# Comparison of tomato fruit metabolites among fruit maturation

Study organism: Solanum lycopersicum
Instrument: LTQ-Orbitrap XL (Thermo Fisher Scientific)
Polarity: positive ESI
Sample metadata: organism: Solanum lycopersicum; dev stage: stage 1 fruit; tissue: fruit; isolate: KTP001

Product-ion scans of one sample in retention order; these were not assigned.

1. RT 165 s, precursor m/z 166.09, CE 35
**Very strong (70-100%)** 119.89
**Weak (0-10%)** 148.89 166.00

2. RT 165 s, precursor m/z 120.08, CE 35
**Very strong (70-100%)** 119.89
**Weak (0-10%)** 101.98

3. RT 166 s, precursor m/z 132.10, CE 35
**Very strong (70-100%)** 85.84
**Weak (0-10%)** 131.84

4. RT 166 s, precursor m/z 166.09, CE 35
**Very strong (70-100%)** 119.86
**Weak (0-10%)** 148.86 166.01

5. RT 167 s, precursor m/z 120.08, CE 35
**Very strong (70-100%)** 119.85
**Weak (0-10%)** 73.95 101.94

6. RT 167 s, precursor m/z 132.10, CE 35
**Very strong (70-100%)** 85.86
**Weak (0-10%)** 131.94

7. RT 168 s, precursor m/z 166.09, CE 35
**Very strong (70-100%)** 119.90
**Weak (0-10%)** 148.96 165.92

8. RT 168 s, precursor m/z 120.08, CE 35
**Very strong (70-100%)** 119.92
**Weak (0-10%)** 73.93 101.92

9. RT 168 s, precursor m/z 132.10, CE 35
**Very strong (70-100%)** 85.86
**Weak (0-10%)** 131.97

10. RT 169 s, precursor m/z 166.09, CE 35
**Very strong (70-100%)** 119.89
**Weak (0-10%)** 148.90 165.99

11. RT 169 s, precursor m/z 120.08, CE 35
**Very strong (70-100%)** 119.91
**Weak (0-10%)** 73.92 101.89

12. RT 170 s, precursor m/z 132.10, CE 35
**Very strong (70-100%)** 85.90
**Weak (0-10%)** 131.97

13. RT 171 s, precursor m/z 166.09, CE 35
**Very strong (70-100%)** 119.94
**Weak (0-10%)** 148.95 166.03

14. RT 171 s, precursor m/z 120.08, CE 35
**Very strong (70-100%)** 119.89
**Weak (0-10%)** 73.83 101.94

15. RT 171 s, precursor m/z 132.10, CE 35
**Very strong (70-100%)** 85.88
**Weak (0-10%)** 131.89

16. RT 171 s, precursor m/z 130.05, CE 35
**Very strong (70-100%)** 129.84
**Strong (30-70%)** 83.88
**Weak (0-10%)** 101.91 109.81 111.88 121.48

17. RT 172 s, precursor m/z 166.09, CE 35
**Very strong (70-100%)** 119.93
**Weak (0-10%)** 148.84 166.04

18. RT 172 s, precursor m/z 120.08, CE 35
**Very strong (70-100%)** 119.91
**Weak (0-10%)** 73.84 101.91

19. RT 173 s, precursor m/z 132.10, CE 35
**Very strong (70-100%)** 85.85
**Weak (0-10%)** 131.85

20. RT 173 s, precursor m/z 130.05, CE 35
**Very strong (70-100%)** 129.90
**Strong (30-70%)** 83.83
**Weak (0-10%)** 101.96 109.98 111.90 121.47

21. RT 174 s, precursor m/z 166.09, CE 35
**Very strong (70-100%)** 119.87
**Weak (0-10%)** 148.83 165.94

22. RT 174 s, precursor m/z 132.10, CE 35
**Very strong (70-100%)** 85.83
**Weak (0-10%)** 131.90

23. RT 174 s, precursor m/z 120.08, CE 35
**Very strong (70-100%)** 119.89
**Weak (0-10%)** 73.92 101.94

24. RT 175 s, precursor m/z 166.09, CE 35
**Very strong (70-100%)** 119.94
**Weak (0-10%)** 148.88 165.95

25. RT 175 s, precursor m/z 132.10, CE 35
**Very strong (70-100%)** 85.87
**Weak (0-10%)** 131.88

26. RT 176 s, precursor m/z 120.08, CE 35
**Very strong (70-100%)** 119.92
**Weak (0-10%)** 73.92 101.90

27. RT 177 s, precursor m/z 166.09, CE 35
**Very strong (70-100%)** 119.92
**Weak (0-10%)** 148.96 165.93

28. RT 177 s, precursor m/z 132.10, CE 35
**Very strong (70-100%)** 85.87
**Weak (0-10%)** 131.96

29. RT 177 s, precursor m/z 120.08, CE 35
**Very strong (70-100%)** 119.87
**Weak (0-10%)** 73.81 101.96

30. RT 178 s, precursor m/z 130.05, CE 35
**Very strong (70-100%)** 129.91
**Strong (30-70%)** 83.82
**Weak (0-10%)** 101.94 109.85 112.01 121.35

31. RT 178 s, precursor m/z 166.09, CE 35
**Very strong (70-100%)** 119.92
**Weak (0-10%)** 148.87 165.95

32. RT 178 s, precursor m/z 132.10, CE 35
**Very strong (70-100%)** 85.86
**Weak (0-10%)** 131.88

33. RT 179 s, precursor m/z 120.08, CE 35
**Very strong (70-100%)** 119.86
**Weak (0-10%)** 73.91 101.89

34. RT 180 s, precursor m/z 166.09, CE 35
**Very strong (70-100%)** 119.90
**Weak (0-10%)** 148.93 166.06

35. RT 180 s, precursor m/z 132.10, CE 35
**Very strong (70-100%)** 85.84
**Weak (0-10%)** 132.00

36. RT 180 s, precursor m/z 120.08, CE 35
**Very strong (70-100%)** 119.90
**Weak (0-10%)** 73.85 101.93

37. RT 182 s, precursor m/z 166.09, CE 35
**Very strong (70-100%)** 119.90
**Weak (0-10%)** 148.98 165.94

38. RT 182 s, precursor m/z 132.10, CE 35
**Very strong (70-100%)** 85.89
**Weak (0-10%)** 131.93

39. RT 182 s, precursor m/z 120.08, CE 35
**Very strong (70-100%)** 119.87
**Weak (0-10%)** 73.79 101.94

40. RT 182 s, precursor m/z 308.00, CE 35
**Very strong (70-100%)** 279.88
**Strong (30-70%)** 178.92 243.91 265.85 307.96
**Medium (10-30%)** 201.90 289.97
**Weak (0-10%)** 161.95 174.94 208.01 208.93 233.13 244.96 272.12 272.94 281.04 290.89 298.73

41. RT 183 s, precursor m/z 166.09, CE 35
**Very strong (70-100%)** 119.88
**Weak (0-10%)** 148.99 165.96

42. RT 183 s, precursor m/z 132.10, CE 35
**Very strong (70-100%)** 85.89
**Weak (0-10%)** 131.88

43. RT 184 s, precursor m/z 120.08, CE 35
**Very strong (70-100%)** 119.89
**Weak (0-10%)** 73.95 101.97

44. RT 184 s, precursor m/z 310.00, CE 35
**Very strong (70-100%)** 281.90
**Strong (30-70%)** 245.99 267.97 292.12 309.94
**Medium (10-30%)** 112.90 130.82 243.96
**Weak (0-10%)** 113.92 165.95 177.03 181.04 201.92 203.94 207.96 209.02 240.07 244.87 246.92 263.94 268.94 274.31 274.97 292.96

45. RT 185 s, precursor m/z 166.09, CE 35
**Very strong (70-100%)** 119.93
**Weak (0-10%)** 148.96 165.95

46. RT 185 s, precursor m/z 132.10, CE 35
**Very strong (70-100%)** 85.87
**Weak (0-10%)** 131.83

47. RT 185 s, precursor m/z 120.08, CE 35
**Very strong (70-100%)** 119.94
**Weak (0-10%)** 73.90 101.93

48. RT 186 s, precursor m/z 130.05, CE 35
**Very strong (70-100%)** 129.88
**Strong (30-70%)** 83.83
**Weak (0-10%)** 101.98 109.86 111.89 121.47

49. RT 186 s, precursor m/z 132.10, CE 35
**Very strong (70-100%)** 85.89
**Weak (0-10%)** 131.94

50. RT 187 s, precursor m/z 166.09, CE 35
**Very strong (70-100%)** 119.87
**Weak (0-10%)** 148.98 165.99

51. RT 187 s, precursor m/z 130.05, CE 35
**Very strong (70-100%)** 129.92
**Strong (30-70%)** 83.84
**Weak (0-10%)** 101.84 109.97 111.89 121.42
